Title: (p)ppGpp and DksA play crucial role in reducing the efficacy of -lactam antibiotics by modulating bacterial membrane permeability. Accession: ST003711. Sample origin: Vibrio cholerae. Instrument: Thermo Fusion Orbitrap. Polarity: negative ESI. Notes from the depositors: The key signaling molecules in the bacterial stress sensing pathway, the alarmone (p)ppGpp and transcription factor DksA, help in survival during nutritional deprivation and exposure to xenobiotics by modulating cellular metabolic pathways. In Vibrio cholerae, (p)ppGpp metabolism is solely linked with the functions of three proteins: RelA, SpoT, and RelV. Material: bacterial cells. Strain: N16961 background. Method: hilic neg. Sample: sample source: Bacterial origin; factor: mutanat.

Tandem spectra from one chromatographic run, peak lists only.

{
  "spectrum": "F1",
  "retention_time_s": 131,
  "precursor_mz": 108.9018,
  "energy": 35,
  "peaks": [[61.4287, 197], [72.8353, 172], [85.9219, 218], [98.3654, 221], [108.9016, 1000]]
}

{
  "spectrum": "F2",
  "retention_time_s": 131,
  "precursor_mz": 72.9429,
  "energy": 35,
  "peaks": [[54.4101, 829], [68.5680, 807], [72.9427, 1000]]
}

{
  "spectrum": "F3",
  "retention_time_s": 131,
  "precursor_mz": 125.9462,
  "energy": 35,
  "peaks": [[68.9953, 1000], [79.9767, 501], [92.0046, 551], [98.0728, 647]]
}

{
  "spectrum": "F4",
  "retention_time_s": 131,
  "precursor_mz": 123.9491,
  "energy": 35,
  "peaks": [[65.7736, 1000]]
}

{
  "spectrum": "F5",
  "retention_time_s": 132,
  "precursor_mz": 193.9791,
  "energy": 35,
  "peaks": [[70.9457, 1000], [87.9724, 253], [119.0310, 43], [137.1636, 43], [150.1626, 48]]
}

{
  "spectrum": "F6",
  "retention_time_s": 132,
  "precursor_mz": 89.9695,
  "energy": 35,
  "peaks": [[50.0593, 772], [51.7577, 934], [54.6923, 957], [62.9819, 1000], [68.4114, 880], [74.0527, 916], [74.6237, 943]]
}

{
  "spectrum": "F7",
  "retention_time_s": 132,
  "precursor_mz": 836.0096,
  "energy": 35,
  "peaks": [[70.9457, 1000], [72.9427, 481], [87.9723, 673], [123.9486, 476], [140.9754, 879], [142.9724, 887], [193.9783, 430], [195.9751, 568], [462.3233, 470], [462.9882, 428]]
}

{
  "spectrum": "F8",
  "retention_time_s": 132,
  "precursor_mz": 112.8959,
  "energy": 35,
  "peaks": [[53.0005, 64], [66.0240, 84], [68.9954, 1000], [85.0570, 73]]
}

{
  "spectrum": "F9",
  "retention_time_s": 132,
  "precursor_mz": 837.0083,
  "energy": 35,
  "peaks": [[70.9457, 1000], [72.9428, 617], [87.9723, 888], [89.9692, 502], [125.9459, 438], [140.9754, 919], [142.9725, 917], [193.9787, 429], [301.9826, 425], [462.9895, 469]]
}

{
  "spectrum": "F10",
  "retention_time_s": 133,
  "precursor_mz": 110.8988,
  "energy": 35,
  "peaks": [[75.0082, 771], [105.1257, 337], [110.8985, 1000]]
}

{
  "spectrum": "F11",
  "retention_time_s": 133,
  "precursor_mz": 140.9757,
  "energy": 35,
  "peaks": [[50.6660, 109], [59.0135, 609], [70.9458, 1000], [77.5902, 105], [80.7235, 109], [84.1684, 111], [97.1727, 119], [117.1700, 101], [126.5483, 101], [131.7238, 102]]
}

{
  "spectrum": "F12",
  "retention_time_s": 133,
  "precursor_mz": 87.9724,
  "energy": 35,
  "peaks": [[52.8108, 986], [57.9724, 912], [62.0656, 947], [67.9822, 952], [79.1756, 1000]]
}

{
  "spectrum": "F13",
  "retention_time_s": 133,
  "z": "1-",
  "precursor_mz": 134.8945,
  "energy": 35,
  "peaks": [[59.0134, 54], [92.0249, 64], [99.0276, 39], [99.9255, 378], [134.8943, 1000]]
}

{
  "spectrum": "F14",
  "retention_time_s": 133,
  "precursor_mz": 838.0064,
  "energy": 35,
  "peaks": [[70.9457, 1000], [72.9427, 680], [87.9722, 907], [89.9693, 572], [123.9488, 527], [125.9459, 584], [140.9754, 920], [142.9724, 981], [195.9751, 492], [462.9890, 509]]
}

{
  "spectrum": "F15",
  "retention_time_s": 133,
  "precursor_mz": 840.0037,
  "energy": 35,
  "peaks": [[70.9456, 538], [72.9426, 712], [87.9721, 670], [89.9691, 538], [123.9488, 396], [125.9460, 406], [140.9753, 776], [142.9726, 1000], [144.9696, 414], [481.9904, 398]]
}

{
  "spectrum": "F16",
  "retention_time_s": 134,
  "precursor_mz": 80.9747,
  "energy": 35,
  "peaks": [[58.6829, 915], [63.7982, 812], [64.0271, 764], [78.5701, 1000]]
}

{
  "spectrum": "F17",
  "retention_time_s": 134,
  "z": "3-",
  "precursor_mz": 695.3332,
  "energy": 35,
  "peaks": [[70.9458, 617], [87.9723, 462], [140.9754, 970], [142.9724, 1000], [193.9785, 418], [195.9758, 684], [328.4843, 386], [329.4827, 552], [330.4806, 474], [356.9823, 633]]
}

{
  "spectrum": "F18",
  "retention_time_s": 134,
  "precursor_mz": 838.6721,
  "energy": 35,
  "peaks": [[70.9457, 1000], [72.9427, 820], [87.9722, 987], [89.9692, 499], [125.9462, 615], [140.9754, 915], [142.9724, 948], [195.9759, 740], [409.9865, 576], [462.9903, 499]]
}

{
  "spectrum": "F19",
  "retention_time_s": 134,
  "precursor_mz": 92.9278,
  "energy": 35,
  "peaks": [[67.0038, 411], [83.0507, 338], [92.9275, 1000]]
}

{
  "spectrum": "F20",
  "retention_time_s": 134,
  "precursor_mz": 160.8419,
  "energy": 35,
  "peaks": [[50.2931, 208], [52.2258, 210], [61.2783, 193], [61.5101, 209], [65.4565, 202], [69.1054, 219], [78.1335, 257], [94.3018, 212], [124.3078, 205], [160.8416, 1000]]
}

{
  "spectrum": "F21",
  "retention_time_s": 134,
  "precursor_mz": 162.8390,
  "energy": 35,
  "peaks": [[50.0008, 210], [62.7835, 226], [76.4995, 225], [84.3272, 235], [92.1576, 267], [93.5055, 209], [95.1575, 253], [133.1207, 212], [134.5740, 219], [162.8389, 1000]]
}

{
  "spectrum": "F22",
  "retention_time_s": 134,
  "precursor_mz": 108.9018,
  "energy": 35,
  "peaks": [[51.1759, 197], [56.5717, 214], [57.1118, 217], [60.8740, 198], [67.0271, 225], [67.3639, 223], [75.6036, 219], [94.5831, 220], [100.4062, 222], [108.9016, 1000]]
}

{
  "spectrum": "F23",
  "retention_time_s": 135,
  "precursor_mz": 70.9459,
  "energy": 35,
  "peaks": [[53.8580, 986], [59.4450, 978], [66.9034, 1000], [67.6990, 969]]
}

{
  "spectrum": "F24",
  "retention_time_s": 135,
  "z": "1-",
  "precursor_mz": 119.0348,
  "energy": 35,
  "peaks": [[59.0135, 1000]]
}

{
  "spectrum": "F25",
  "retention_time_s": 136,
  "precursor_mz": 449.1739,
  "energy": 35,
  "peaks": [[53.9119, 156], [108.8729, 180], [125.9279, 195], [149.0229, 171], [204.1199, 176], [253.2172, 1000], [341.7928, 208]]
}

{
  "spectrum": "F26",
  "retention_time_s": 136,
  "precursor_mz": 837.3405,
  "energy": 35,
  "peaks": [[70.9457, 912], [72.9428, 540], [87.9723, 695], [89.9694, 495], [123.9490, 437], [125.9460, 498], [140.9754, 1000], [142.9725, 889], [195.9758, 497], [462.9892, 448]]
}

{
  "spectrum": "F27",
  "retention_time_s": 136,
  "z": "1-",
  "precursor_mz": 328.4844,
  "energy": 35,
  "peaks": [[70.9457, 1000], [72.9429, 390], [87.9723, 668], [89.9692, 302], [123.9488, 268], [125.9457, 165], [140.9755, 472], [142.9726, 369], [221.1544, 321], [236.1050, 196]]
}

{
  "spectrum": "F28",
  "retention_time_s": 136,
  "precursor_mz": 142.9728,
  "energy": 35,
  "peaks": [[70.9455, 561], [72.9426, 1000], [123.9262, 270]]
}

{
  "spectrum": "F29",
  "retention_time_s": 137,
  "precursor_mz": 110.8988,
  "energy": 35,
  "peaks": [[70.8897, 210], [75.0083, 526], [78.9819, 182], [110.8985, 1000]]
}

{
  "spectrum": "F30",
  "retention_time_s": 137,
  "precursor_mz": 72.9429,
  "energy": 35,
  "peaks": [[53.2166, 513], [55.2796, 515], [55.5992, 535], [69.9930, 551], [72.9426, 1000]]
}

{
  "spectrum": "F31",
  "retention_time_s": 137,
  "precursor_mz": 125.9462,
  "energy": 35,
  "peaks": [[83.5853, 991], [94.7732, 845], [95.1735, 840], [96.9225, 889], [100.8851, 1000]]
}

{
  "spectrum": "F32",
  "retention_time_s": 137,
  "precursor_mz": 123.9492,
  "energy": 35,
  "peaks": [[59.1857, 1000], [83.9722, 832], [86.0366, 953], [87.1010, 853]]
}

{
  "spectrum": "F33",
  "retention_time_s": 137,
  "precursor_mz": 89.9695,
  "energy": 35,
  "peaks": [[57.6933, 887], [65.0771, 848], [74.5351, 842], [79.7143, 1000], [79.7176, 801], [84.1608, 874]]
}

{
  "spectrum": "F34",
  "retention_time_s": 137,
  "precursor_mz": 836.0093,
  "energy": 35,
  "peaks": [[70.9457, 1000], [87.9723, 810], [89.9691, 358], [123.9487, 447], [125.9461, 457], [140.9755, 993], [142.9724, 789], [193.9784, 439], [354.9849, 453], [434.4900, 375]]
}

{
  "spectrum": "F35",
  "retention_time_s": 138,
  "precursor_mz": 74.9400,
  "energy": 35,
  "peaks": [[51.3954, 904], [53.3318, 962], [54.5578, 797], [55.1128, 835], [57.8033, 1000], [58.3091, 870], [63.2874, 957], [64.1389, 779], [70.4818, 897]]
}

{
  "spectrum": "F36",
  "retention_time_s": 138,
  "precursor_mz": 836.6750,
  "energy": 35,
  "peaks": [[70.9457, 1000], [72.9428, 678], [87.9723, 845], [89.9692, 418], [123.9487, 433], [125.9460, 431], [140.9754, 809], [142.9726, 756], [193.9790, 409], [462.9900, 355]]
}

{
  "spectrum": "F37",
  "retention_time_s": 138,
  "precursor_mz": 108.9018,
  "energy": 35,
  "peaks": [[61.0888, 190], [62.0423, 186], [72.1039, 177], [106.1358, 187], [108.9016, 1000]]
}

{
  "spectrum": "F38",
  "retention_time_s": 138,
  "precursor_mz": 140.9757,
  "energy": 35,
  "peaks": [[51.5811, 204], [54.4366, 192], [54.8003, 218], [59.0134, 982], [67.3903, 240], [68.2065, 239], [68.3349, 204], [70.9455, 1000], [79.6458, 194]]
}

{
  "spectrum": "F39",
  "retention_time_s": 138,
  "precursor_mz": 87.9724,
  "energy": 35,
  "peaks": [[59.9191, 869], [62.1899, 840], [62.4245, 1000], [64.0654, 880]]
}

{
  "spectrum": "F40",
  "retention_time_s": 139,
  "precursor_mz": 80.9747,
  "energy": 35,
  "peaks": [[62.8278, 1000], [73.4584, 853], [77.1340, 837], [78.0596, 785]]
}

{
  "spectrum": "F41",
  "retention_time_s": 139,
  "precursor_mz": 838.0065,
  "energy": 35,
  "peaks": [[70.9458, 952], [72.9428, 786], [87.9723, 925], [89.9694, 601], [125.9459, 615], [140.9756, 884], [142.9724, 1000], [195.9760, 492], [409.9857, 589], [445.3211, 556]]
}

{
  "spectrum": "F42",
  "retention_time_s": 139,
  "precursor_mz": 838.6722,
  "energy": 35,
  "peaks": [[70.9458, 809], [72.9427, 519], [87.9724, 678], [89.9694, 466], [123.9492, 406], [125.9459, 453], [140.9755, 1000], [142.9724, 975], [195.9757, 404], [356.9824, 465]]
}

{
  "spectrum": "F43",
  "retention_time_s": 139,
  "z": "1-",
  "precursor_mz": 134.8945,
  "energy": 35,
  "peaks": [[90.9573, 44], [92.0248, 115], [99.9255, 495], [107.0359, 58], [134.8942, 1000]]
}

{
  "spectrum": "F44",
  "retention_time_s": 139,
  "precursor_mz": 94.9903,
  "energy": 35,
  "peaks": [[59.0134, 747], [71.0055, 340], [79.9464, 380], [79.9568, 1000]]
}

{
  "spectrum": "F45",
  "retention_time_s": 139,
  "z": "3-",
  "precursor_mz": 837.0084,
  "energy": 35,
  "peaks": [[70.9457, 910], [87.9723, 625], [140.9755, 993], [142.9726, 730], [329.4826, 753], [497.6586, 654], [498.3246, 1000], [498.9905, 900], [499.6555, 764], [515.9926, 604]]
}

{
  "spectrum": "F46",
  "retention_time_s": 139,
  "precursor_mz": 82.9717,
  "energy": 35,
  "peaks": [[55.3573, 658], [55.4013, 810], [58.8133, 617], [59.3553, 576], [60.7802, 667], [66.9589, 1000]]
}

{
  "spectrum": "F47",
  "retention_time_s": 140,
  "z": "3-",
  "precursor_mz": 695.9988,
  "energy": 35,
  "peaks": [[70.9457, 581], [72.9428, 514], [87.9723, 523], [140.9754, 974], [142.9726, 1000], [195.9760, 918], [197.9724, 470], [329.4816, 494], [330.4805, 457], [409.9854, 797]]
}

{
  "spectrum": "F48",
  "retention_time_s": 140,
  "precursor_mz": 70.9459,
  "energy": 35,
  "peaks": [[52.5717, 754], [55.2276, 654], [62.2388, 847], [63.7339, 905], [70.9455, 1000]]
}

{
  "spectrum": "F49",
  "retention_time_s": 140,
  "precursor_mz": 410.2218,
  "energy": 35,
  "peaks": [[70.9457, 623], [72.9428, 550], [87.9722, 657], [89.9694, 667], [123.9489, 502], [125.9460, 490], [140.9754, 738], [142.9725, 1000], [144.9697, 359], [195.9756, 338]]
}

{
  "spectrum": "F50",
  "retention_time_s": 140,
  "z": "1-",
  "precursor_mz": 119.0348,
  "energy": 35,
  "peaks": [[59.0135, 1000]]
}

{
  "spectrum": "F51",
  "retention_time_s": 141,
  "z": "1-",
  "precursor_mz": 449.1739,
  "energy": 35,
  "peaks": [[61.0089, 817], [87.9720, 898], [253.2171, 1000], [258.0142, 750], [380.0309, 780]]
}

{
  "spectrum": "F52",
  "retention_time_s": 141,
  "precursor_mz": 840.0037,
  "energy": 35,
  "peaks": [[70.9457, 816], [72.9427, 570], [87.9721, 633], [89.9694, 599], [125.9455, 394], [140.9754, 638], [142.9725, 1000], [144.9693, 488], [195.9755, 436], [303.9790, 431]]
}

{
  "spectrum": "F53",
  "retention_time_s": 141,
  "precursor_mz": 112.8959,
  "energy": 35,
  "peaks": [[51.0432, 34], [55.4678, 26], [68.9954, 1000], [73.7914, 29], [75.0083, 53], [85.2997, 26], [93.2132, 26], [95.3583, 24], [110.2121, 28]]
}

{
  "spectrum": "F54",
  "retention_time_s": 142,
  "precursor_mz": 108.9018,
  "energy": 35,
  "peaks": [[50.4550, 154], [50.7328, 136], [57.1744, 136], [58.8949, 124], [59.6440, 129], [61.0368, 122], [68.2705, 154], [94.4226, 136], [108.9016, 1000]]
}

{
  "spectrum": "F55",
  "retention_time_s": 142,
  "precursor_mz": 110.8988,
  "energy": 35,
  "peaks": [[53.9065, 217], [75.0082, 996], [105.1290, 219], [110.8984, 1000]]
}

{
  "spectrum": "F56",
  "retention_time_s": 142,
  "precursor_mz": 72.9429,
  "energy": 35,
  "peaks": [[55.2650, 514], [55.2776, 537], [56.2367, 482], [57.0210, 506], [62.9054, 481], [64.8678, 478], [65.5256, 502], [70.0956, 451], [72.9427, 1000]]
}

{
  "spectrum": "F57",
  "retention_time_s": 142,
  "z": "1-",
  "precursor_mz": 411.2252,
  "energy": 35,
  "peaks": [[70.9457, 486], [72.9428, 534], [87.9722, 462], [89.9693, 531], [123.9488, 245], [125.9457, 450], [140.9752, 561], [142.9725, 1000], [144.9695, 416], [195.9754, 341]]
}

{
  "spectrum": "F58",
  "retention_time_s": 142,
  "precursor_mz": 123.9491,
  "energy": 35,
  "peaks": [[51.4665, 943], [63.1328, 863], [68.9935, 819], [74.3604, 912], [82.0459, 840], [87.2434, 977], [96.1938, 892], [107.7660, 1000], [114.7205, 891]]
}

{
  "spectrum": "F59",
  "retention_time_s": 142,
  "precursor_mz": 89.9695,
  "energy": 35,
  "peaks": [[52.5389, 813], [53.2234, 914], [54.2425, 855], [57.5578, 1000], [81.5220, 835]]
}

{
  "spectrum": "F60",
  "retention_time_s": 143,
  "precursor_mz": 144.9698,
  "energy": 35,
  "peaks": [[52.0542, 359], [60.0398, 343], [72.9426, 992], [81.0342, 458], [83.0498, 1000], [87.0547, 391], [101.0604, 817], [119.1043, 381]]
}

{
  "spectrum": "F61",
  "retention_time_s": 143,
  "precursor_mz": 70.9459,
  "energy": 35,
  "peaks": [[52.5362, 468], [59.5808, 532], [60.5578, 514], [70.9456, 1000]]
}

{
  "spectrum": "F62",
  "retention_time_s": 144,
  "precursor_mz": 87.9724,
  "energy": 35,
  "peaks": [[50.7425, 882], [52.1120, 1000], [53.3568, 937], [54.4396, 862], [59.8559, 989], [77.9341, 997], [82.9965, 878]]
}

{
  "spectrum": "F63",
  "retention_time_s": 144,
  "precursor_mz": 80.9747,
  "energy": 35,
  "peaks": [[52.7837, 1000], [57.4384, 889]]
}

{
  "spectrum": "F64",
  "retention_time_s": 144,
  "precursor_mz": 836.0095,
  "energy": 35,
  "peaks": [[70.9458, 902], [87.9723, 1000], [89.9693, 438], [123.9488, 592], [140.9755, 906], [142.9726, 886], [193.9784, 509], [195.9758, 570], [354.9837, 437], [462.9891, 464]]
}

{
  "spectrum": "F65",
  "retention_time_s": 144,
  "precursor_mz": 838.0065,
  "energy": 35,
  "peaks": [[70.9457, 759], [72.9428, 610], [87.9723, 675], [89.9693, 470], [123.9489, 476], [125.9458, 450], [140.9754, 899], [142.9725, 1000], [409.9844, 420], [462.9889, 433]]
}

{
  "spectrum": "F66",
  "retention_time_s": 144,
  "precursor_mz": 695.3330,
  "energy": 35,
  "peaks": [[70.9457, 706], [72.9427, 432], [87.9723, 809], [89.9692, 437], [125.9459, 418], [140.9754, 880], [142.9725, 1000], [193.9792, 393], [195.9757, 663], [248.9791, 402]]
}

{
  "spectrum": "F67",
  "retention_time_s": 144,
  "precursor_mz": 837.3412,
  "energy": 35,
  "peaks": [[70.9457, 1000], [72.9427, 645], [87.9723, 835], [89.9692, 500], [123.9489, 467], [125.9459, 499], [140.9754, 949], [142.9725, 803], [193.9787, 478], [195.9759, 622]]
}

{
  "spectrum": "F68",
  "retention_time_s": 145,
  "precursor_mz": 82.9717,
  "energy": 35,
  "peaks": [[60.5461, 989], [66.3751, 901], [66.9587, 1000], [76.8387, 819]]
}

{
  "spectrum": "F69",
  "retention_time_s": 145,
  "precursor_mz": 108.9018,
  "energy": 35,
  "peaks": [[56.1099, 173], [69.0930, 146], [71.3217, 151], [72.9634, 160], [82.8214, 167], [87.2890, 138], [90.1311, 173], [108.9016, 1000]]
}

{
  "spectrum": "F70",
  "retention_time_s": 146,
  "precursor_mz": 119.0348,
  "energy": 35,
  "peaks": [[59.0135, 1000]]
}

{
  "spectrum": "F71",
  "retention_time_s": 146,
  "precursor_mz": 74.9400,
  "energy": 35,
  "peaks": [[64.4681, 1000]]
}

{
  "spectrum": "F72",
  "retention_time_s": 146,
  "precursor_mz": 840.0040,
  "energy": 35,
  "peaks": [[70.9457, 754], [72.9428, 797], [87.9722, 834], [89.9691, 564], [140.9753, 760], [142.9726, 1000], [144.9693, 525], [195.9754, 430], [409.9861, 420], [447.3177, 379]]
}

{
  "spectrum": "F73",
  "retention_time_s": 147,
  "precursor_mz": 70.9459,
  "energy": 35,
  "peaks": [[57.0277, 605], [70.9456, 1000]]
}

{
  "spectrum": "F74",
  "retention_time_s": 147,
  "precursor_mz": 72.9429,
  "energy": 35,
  "peaks": [[50.5319, 499], [55.3496, 469], [60.8783, 503], [61.7173, 528], [62.7085, 533], [62.9408, 530], [72.9426, 1000]]
}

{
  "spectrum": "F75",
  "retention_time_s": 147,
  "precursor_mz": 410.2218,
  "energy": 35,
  "peaks": [[70.9457, 638], [72.9428, 528], [87.9722, 573], [89.9693, 504], [123.9489, 373], [125.9462, 515], [140.9753, 678], [142.9725, 1000], [144.9694, 276], [195.9756, 265]]
}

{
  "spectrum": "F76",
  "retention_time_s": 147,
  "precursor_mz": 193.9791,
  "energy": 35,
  "peaks": [[51.4856, 31], [55.8635, 32], [57.2772, 34], [69.8686, 31], [70.9457, 1000], [77.8611, 32], [87.9723, 276], [88.5946, 35], [158.0815, 37]]
}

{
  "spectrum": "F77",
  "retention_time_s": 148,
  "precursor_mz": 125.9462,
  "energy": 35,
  "peaks": [[64.9966, 523], [69.9593, 531], [77.0115, 558], [89.0239, 1000]]
}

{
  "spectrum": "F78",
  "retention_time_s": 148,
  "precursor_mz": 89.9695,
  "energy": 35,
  "peaks": [[50.0568, 1000], [52.3787, 861], [66.4100, 905], [76.2843, 911]]
}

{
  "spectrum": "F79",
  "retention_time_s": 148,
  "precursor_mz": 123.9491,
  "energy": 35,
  "peaks": [[53.1080, 924], [55.3603, 859], [56.4145, 748], [66.4535, 871], [73.2632, 1000], [75.3965, 903], [97.3931, 951]]
}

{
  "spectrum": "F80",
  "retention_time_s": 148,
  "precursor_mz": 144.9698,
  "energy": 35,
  "peaks": [[63.0269, 280], [72.9426, 420], [74.9398, 543], [81.0342, 392], [83.0497, 1000], [101.0602, 868]]
}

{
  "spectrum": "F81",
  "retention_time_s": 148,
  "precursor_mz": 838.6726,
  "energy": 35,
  "peaks": [[70.9458, 914], [72.9428, 572], [87.9722, 773], [89.9693, 639], [125.9459, 511], [140.9756, 898], [142.9724, 1000], [195.9757, 646], [464.9849, 421], [481.9871, 409]]
}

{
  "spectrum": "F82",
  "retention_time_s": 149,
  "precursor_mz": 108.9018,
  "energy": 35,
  "peaks": [[57.0622, 180], [63.9016, 174], [88.9100, 142], [108.9015, 1000]]
}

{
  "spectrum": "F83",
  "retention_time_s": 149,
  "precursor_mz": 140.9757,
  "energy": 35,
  "peaks": [[59.0134, 253], [59.5553, 115], [64.2742, 118], [67.6971, 126], [70.9457, 1000], [113.7477, 145], [114.4487, 128], [127.9520, 121]]
}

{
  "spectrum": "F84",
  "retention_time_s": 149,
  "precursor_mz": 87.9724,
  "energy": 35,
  "peaks": [[53.0415, 906], [54.9776, 932], [55.0309, 895], [55.0679, 928], [68.0237, 1000]]
}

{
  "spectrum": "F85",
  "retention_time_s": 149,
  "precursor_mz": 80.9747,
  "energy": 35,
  "peaks": [[52.8720, 891], [76.9523, 934], [79.4565, 1000]]
}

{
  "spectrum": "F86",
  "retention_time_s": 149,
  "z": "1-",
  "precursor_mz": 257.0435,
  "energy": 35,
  "peaks": [[108.9014, 1000], [168.9679, 665], [197.7904, 644]]
}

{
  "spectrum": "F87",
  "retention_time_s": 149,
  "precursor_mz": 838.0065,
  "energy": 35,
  "peaks": [[70.9458, 765], [72.9428, 583], [87.9723, 728], [89.9693, 453], [123.9490, 408], [125.9460, 451], [140.9753, 799], [142.9725, 1000], [195.9756, 507], [409.9854, 388]]
}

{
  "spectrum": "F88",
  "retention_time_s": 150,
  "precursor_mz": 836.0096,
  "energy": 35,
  "peaks": [[70.9457, 1000], [72.9426, 401], [87.9723, 893], [89.9693, 424], [123.9490, 471], [140.9755, 852], [142.9725, 688], [193.9788, 487], [195.9759, 482], [462.9892, 479]]
}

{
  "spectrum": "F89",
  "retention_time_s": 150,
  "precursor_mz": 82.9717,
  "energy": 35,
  "peaks": [[57.9296, 732], [66.9587, 1000], [68.0010, 825]]
}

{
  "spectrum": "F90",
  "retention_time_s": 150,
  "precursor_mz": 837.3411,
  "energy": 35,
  "peaks": [[70.9457, 1000], [72.9428, 667], [87.9723, 788], [89.9693, 545], [123.9489, 578], [140.9754, 866], [142.9725, 703], [195.9757, 462], [409.9858, 379], [462.9890, 566]]
}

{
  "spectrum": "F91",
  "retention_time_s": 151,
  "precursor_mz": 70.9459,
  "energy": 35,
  "peaks": [[52.8515, 369], [56.2166, 459], [59.2982, 368], [59.4475, 362], [59.8718, 431], [70.9456, 1000]]
}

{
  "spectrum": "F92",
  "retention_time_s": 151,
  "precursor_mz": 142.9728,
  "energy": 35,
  "peaks": [[60.0181, 211], [60.0200, 223], [67.9955, 221], [70.9457, 401], [72.9428, 1000], [84.9259, 204], [137.1305, 256]]
}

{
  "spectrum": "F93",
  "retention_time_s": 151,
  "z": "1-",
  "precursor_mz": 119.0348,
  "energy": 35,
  "peaks": [[59.0135, 1000]]
}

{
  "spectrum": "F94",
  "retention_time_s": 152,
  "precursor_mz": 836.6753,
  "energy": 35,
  "peaks": [[70.9457, 1000], [72.9428, 478], [87.9723, 870], [89.9693, 499], [140.9754, 961], [142.9724, 910], [193.9787, 456], [195.9757, 609], [409.9854, 414], [462.9879, 686]]
}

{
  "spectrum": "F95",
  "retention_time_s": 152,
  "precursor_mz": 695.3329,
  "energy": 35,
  "peaks": [[70.9458, 477], [72.9428, 364], [87.9722, 463], [89.9693, 333], [125.9458, 387], [140.9755, 850], [142.9724, 1000], [193.9785, 402], [195.9759, 539], [462.9896, 352]]
}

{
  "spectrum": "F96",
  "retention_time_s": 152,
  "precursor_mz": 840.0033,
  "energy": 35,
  "peaks": [[70.9457, 725], [72.9429, 628], [87.9723, 616], [89.9691, 537], [123.9487, 335], [125.9458, 492], [140.9753, 605], [142.9725, 1000], [144.9694, 406], [195.9758, 397]]
}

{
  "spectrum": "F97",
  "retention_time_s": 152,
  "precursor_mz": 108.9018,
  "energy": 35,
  "peaks": [[52.5300, 158], [58.5562, 141], [66.1258, 171], [70.7730, 156], [72.8943, 145], [90.0632, 146], [108.9016, 1000]]
}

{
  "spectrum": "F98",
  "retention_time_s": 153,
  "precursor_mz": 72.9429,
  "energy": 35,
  "peaks": [[52.7471, 319], [58.9777, 298], [65.2691, 336], [72.9426, 1000]]
}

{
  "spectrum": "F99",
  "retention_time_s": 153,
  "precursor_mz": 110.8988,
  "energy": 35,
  "peaks": [[75.0084, 1000], [102.8647, 138], [110.8985, 429]]
}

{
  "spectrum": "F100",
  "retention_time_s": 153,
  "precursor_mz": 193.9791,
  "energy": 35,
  "peaks": [[70.9457, 1000], [87.9723, 252], [111.8813, 28], [158.0819, 38]]
}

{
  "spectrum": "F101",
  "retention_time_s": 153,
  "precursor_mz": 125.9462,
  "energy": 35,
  "peaks": [[72.9425, 521], [77.0956, 427], [89.0239, 1000], [104.0361, 449]]
}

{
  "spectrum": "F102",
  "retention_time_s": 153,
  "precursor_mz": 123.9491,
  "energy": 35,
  "peaks": [[55.6837, 833], [55.7673, 812], [60.4646, 771], [63.0196, 775], [68.2175, 718], [71.4204, 784], [72.1531, 855], [88.0034, 1000], [100.1969, 870], [109.4061, 759]]
}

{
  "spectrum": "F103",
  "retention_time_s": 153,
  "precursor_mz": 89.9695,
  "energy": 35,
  "peaks": [[66.9864, 1000], [78.6593, 875], [87.1024, 912]]
}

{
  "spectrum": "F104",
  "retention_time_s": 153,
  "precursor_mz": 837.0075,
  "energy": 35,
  "peaks": [[70.9457, 1000], [72.9428, 607], [87.9723, 978], [89.9694, 469], [123.9487, 498], [140.9755, 931], [142.9726, 824], [195.9754, 482], [409.9849, 480], [462.9891, 747]]
}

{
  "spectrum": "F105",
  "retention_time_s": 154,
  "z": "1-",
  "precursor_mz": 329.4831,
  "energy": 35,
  "peaks": [[70.9457, 1000], [72.9428, 738], [87.9723, 659], [89.9693, 539], [123.9487, 319], [125.9458, 348], [140.9755, 356], [142.9726, 500], [221.1541, 268], [236.1047, 240]]
}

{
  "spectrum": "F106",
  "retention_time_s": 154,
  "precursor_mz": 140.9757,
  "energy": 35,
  "peaks": [[70.9457, 1000], [131.9960, 125], [133.0903, 128], [134.0163, 148]]
}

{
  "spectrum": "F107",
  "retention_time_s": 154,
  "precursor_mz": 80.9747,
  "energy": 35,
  "peaks": [[54.9844, 919], [56.3960, 1000], [69.4451, 884], [71.0296, 841], [71.7624, 773], [72.1924, 754], [77.7297, 912]]
}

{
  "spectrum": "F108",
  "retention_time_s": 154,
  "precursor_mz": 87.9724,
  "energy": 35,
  "peaks": [[51.0091, 1000], [59.9843, 707], [67.9148, 790], [73.2868, 766], [76.8473, 779]]
}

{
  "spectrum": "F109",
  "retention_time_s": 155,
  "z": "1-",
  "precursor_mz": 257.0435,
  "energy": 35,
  "peaks": [[119.8956, 995], [124.8307, 891], [155.0452, 832], [207.1490, 1000]]
}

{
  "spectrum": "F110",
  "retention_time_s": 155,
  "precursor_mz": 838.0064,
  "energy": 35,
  "peaks": [[70.9458, 1000], [72.9428, 686], [87.9723, 680], [89.9693, 553], [125.9459, 588], [140.9754, 939], [142.9725, 864], [195.9755, 592], [409.9860, 446], [462.9893, 507]]
}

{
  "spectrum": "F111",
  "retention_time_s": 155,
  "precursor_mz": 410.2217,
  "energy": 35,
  "peaks": [[70.9457, 685], [72.9428, 545], [87.9723, 705], [89.9694, 526], [123.9488, 383], [125.9461, 546], [140.9754, 842], [142.9724, 1000], [144.9694, 334], [195.9755, 375]]
}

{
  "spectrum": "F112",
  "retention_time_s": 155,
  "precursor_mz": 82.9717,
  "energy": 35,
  "peaks": [[55.4302, 893], [55.4787, 961], [55.8020, 944], [56.5384, 920], [66.6163, 1000]]
}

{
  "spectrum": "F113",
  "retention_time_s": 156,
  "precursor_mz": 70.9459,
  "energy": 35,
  "peaks": [[53.2449, 385], [63.9033, 385], [67.2508, 441], [68.5549, 407], [70.9456, 1000]]
}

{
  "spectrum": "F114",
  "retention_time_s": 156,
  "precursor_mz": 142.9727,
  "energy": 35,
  "peaks": [[70.9455, 465], [72.9428, 1000], [79.0060, 167]]
}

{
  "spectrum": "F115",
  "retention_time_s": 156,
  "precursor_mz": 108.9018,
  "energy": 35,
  "peaks": [[60.1488, 173], [60.3475, 180], [63.7340, 161], [107.2550, 179], [108.9016, 1000]]
}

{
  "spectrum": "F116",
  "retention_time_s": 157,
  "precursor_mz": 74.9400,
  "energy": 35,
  "peaks": [[54.0794, 945], [58.3926, 951], [64.2711, 996], [67.7072, 919], [68.1709, 1000]]
}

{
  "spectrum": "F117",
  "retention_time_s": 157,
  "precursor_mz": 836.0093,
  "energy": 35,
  "peaks": [[70.9457, 892], [72.9428, 442], [87.9723, 776], [123.9488, 520], [125.9458, 466], [140.9754, 1000], [142.9726, 686], [193.9787, 461], [195.9755, 485], [462.9883, 612]]
}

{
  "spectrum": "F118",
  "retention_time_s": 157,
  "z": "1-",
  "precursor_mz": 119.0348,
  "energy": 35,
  "peaks": [[59.0135, 1000]]
}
